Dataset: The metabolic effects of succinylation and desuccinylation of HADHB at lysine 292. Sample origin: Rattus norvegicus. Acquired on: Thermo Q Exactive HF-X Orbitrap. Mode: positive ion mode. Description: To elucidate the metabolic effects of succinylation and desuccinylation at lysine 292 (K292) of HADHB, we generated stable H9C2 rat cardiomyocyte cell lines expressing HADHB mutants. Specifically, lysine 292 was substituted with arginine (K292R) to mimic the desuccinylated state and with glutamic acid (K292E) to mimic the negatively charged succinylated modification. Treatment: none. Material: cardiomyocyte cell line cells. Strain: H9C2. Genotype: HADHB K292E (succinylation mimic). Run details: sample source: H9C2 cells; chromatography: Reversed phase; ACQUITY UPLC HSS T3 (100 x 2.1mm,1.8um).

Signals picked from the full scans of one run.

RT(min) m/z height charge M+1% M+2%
0.72 496.7349 3.9e6 - - -
0.72 402.7549 3.5e6 - - -
0.72 240.8594 2.6e6 - - -
0.72 216.8810 2.2e6 - - -
0.73 690.5522 9.7e6 - - -
0.73 378.7768 7.2e6 - - -
0.73 414.7339 6.3e6 - - -
0.73 354.7774 5.2e6 - - -
0.73 202.8566 4.0e6 - - -
0.73 534.6487 2.7e6 - - -
0.73 610.6156 2.6e6 - - -
0.73 494.6941 2.5e6 - - -
0.73 452.7094 1.7e6 - - -
0.74 782.4399 1.1e7 - - -
0.74 664.5267 1.1e7 - - -
0.74 450.6659 1.0e7 - - -
0.74 622.5430 1.0e7 - - -
0.74 666.5262 9.7e6 - - -
0.74 562.5858 9.4e6 - - -
0.74 688.5617 9.0e6 - - -
0.74 452.7422 8.9e6 - - -
0.74 780.4480 8.7e6 - - -
0.74 494.6489 8.4e6 - - -
0.74 156.8774 8.3e6 - - -
0.74 552.6069 8.2e6 - - -
0.74 436.6879 7.6e6 - - -
0.74 662.5364 7.3e6 - - -
0.74 680.5036 6.9e6 - - -
0.74 784.4365 6.7e6 - - -
0.74 114.8934 6.6e6 - - -
0.74 796.4144 6.6e6 - - -
0.74 682.5020 6.4e6 - - -
0.74 706.5254 6.1e6 - - -
0.74 668.5195 5.8e6 - - -
0.74 628.6145 5.7e6 - - -
0.74 590.6108 5.5e6 - - -
0.74 646.5748 5.5e6 - - -
0.74 276.7886 5.1e6 - - -
0.74 410.7578 5.0e6 - - -
0.74 800.4107 4.9e6 - - -
0.74 264.0144 4.9e6 - - -
0.74 568.5776 4.5e6 - - -
0.74 678.5063 4.4e6 - - -
0.74 806.4799 4.1e6 - - -
0.74 762.4992 4.0e6 - - -
0.74 866.4176 4.0e6 - - -
0.74 602.5738 3.9e6 - - -
0.74 392.7515 3.5e6 - - -
0.74 726.4840 3.4e6 - - -
0.74 922.3939 3.4e6 - - -
0.74 452.6632 3.4e6 - - -
0.74 586.6316 3.3e6 - - -
0.74 940.3647 3.3e6 - - -
0.74 882.4044 3.2e6 - - -
0.74 644.5844 2.9e6 - - -
0.74 670.5165 2.9e6 - - -
0.74 580.5596 2.9e6 - - -
0.74 290.7654 2.7e6 - - -
0.74 702.5416 2.7e6 - - -
0.74 878.4099 2.5e6 - - -
0.74 346.7272 2.5e6 - - -
0.74 884.3932 2.4e6 - - -
0.74 554.5992 2.3e6 - - -
0.74 686.4902 1.9e6 - - -
0.76 564.5825 1.1e7 - - -
0.76 154.8803 1.0e7 - - -
0.76 508.6260 9.8e6 - - -
0.76 566.5826 9.4e6 - - -
0.76 444.6723 8.5e6 - - -
0.76 280.0927 8.5e6 - - -
0.76 624.5362 8.4e6 - - -
0.76 392.7065 8.4e6 - - -
0.76 610.5587 8.3e6 - - -
0.76 216.8335 8.2e6 - - -
0.76 277.0625 7.3e6 - - -
0.76 798.4122 6.8e6 - - -
0.76 648.5720 6.7e6 - - -
0.76 620.5420 6.6e6 - - -
0.76 588.6161 6.3e6 - - -
0.76 334.7475 6.2e6 - - -
0.76 748.5197 6.1e6 - - -
0.76 502.6329 6.1e6 - - -
0.76 704.5349 5.8e6 - - -
0.76 356.7731 5.7e6 - - -
0.76 510.7008 5.4e6 - - -
0.76 778.4495 5.3e6 - - -
0.76 722.4870 5.1e6 - - -
0.76 378.7302 5.0e6 - - -
0.76 179.9333 5.0e6 - - -
0.76 650.5625 4.9e6 - - -
0.76 288.7684 4.8e6 - - -
0.76 181.9297 4.6e6 - - -
0.76 510.6212 4.6e6 - - -
0.76 626.5324 4.6e6 - - -
0.76 528.6720 4.6e6 - - -
0.76 285.9965 4.4e6 - - -
0.76 708.5239 4.1e6 - - -
0.76 750.5108 4.1e6 - - -
0.76 686.5675 4.0e6 - - -
0.76 404.6854 3.9e6 - - -
0.76 320.7699 3.9e6 - - -
0.76 462.6434 3.9e6 - - -
0.76 822.4592 3.6e6 - - -
0.76 808.4737 3.6e6 - - -
0.76 764.4905 3.5e6 - - -
0.76 299.0436 3.4e6 - - -
0.76 612.5555 3.4e6 - - -
0.76 898.3632 3.4e6 - - -
0.76 560.5925 3.4e6 - - -
0.76 738.4556 3.3e6 - - -
0.76 286.7717 3.3e6 - - -
0.76 331.9202 3.2e6 - - -
0.76 765.5122 3.1e6 - - -
0.76 752.5025 3.0e6 - - -
0.76 794.4197 3.0e6 - - -
0.76 390.7556 2.8e6 - - -
0.76 684.4961 2.8e6 - - -
0.76 400.9842 2.6e6 - - -
0.76 394.7020 2.5e6 - - -
0.76 461.7742 2.3e6 - - -
0.76 348.7249 2.2e6 - - -
0.76 345.8590 2.2e6 - - -
0.76 100.9174 2.2e6 - - -
0.76 438.7327 2.2e6 - - -
0.76 170.8544 2.0e6 - - -
0.76 902.3507 1.8e6 - - -
0.76 229.9411 1.7e6 - - -
0.76 366.9128 1.6e6 - - -
0.76 287.9926 1.3e6 - - -
0.77 472.6940 7.6e6 - - -
0.77 341.0281 5.2e6 - - -
0.77 276.8357 4.7e6 - - -
0.77 285.9031 4.2e6 - - -
0.77 864.4244 4.1e6 - - -
0.77 334.7941 3.9e6 - - -
0.77 332.7974 3.6e6 - - -
0.77 227.9441 3.6e6 - - -
0.77 398.9875 3.6e6 - - -
0.77 248.9995 3.4e6 - - -
0.77 476.6879 3.0e6 - - -
0.77 416.7319 2.9e6 - - -
0.77 273.9625 2.9e6 - - -
0.77 505.7991 2.8e6 - - -
0.77 219.0266 2.8e6 - - -
0.77 456.9442 2.8e6 - - -
0.77 862.4232 2.8e6 - - -
0.77 387.8835 2.7e6 - - -
0.77 358.7729 2.7e6 - - -
0.77 458.9431 2.2e6 - - -
0.77 279.9468 2.1e6 - - -
0.77 621.7143 1.7e6 - - -
0.78 214.0061 8.9e6 - - -
0.78 265.1120 8.7e6 - - -
0.78 176.0406 8.6e6 - - -
0.78 170.0327 6.3e6 - - -
0.78 329.9236 5.3e6 - - -
0.78 122.0714 5.1e6 - - -
0.78 170.0422 3.5e6 - - -
0.78 447.8393 3.5e6 - - -
0.78 249.9833 3.2e6 - - -
0.78 445.8419 2.8e6 - - -
0.78 389.8788 2.8e6 - - -
0.78 343.8618 2.5e6 - - -
0.78 221.9880 2.3e6 - - -
0.78 449.8332 2.1e6 - - -
0.78 401.9138 1.4e6 - - -
0.78 352.9841 1.3e6 - - -
0.79 160.0344 9.2e6 - - -
0.79 352.0555 8.2e6 - - -
0.79 374.0383 6.7e6 - - -
0.79 217.0683 5.6e6 - - -
0.79 431.9949 4.3e6 - - -
0.79 136.0618 4.2e6 - - -
0.79 156.0631 3.8e6 - - -
0.79 287.9000 1.9e6 - - -
0.79 287.9379 1.3e6 - - -
0.81 294.8417 1.1e7 - - -
0.81 296.8390 1.0e7 - - -
0.81 398.7823 1.0e7 - - -
0.81 330.0734 8.6e6 - - -
0.81 197.0408 8.2e6 - - -
0.81 174.0143 8.1e6 - - -
0.81 153.0771 6.4e6 - - -
0.81 354.8001 6.2e6 - - -
0.81 129.0521 5.4e6 - - -
0.81 226.0446 5.4e6 - - -
0.81 298.8356 4.7e6 - - -
0.81 132.9870 4.3e6 - - -
0.81 494.7582 3.8e6 - - -
0.81 182.0812 3.6e6 - - -
0.81 206.0401 2.9e6 - - -
0.81 241.0240 2.9e6 - - -
0.81 184.0582 2.2e6 - - -
0.81 424.8721 1.7e6 - - -
0.81 333.9642 1.5e6 - - -
0.82 139.1460 8.0e6 - - -
0.82 173.0784 6.2e6 - - -
0.82 534.7475 5.9e6 - - -
0.82 183.1101 5.7e6 - - -
0.82 364.8677 5.6e6 - - -
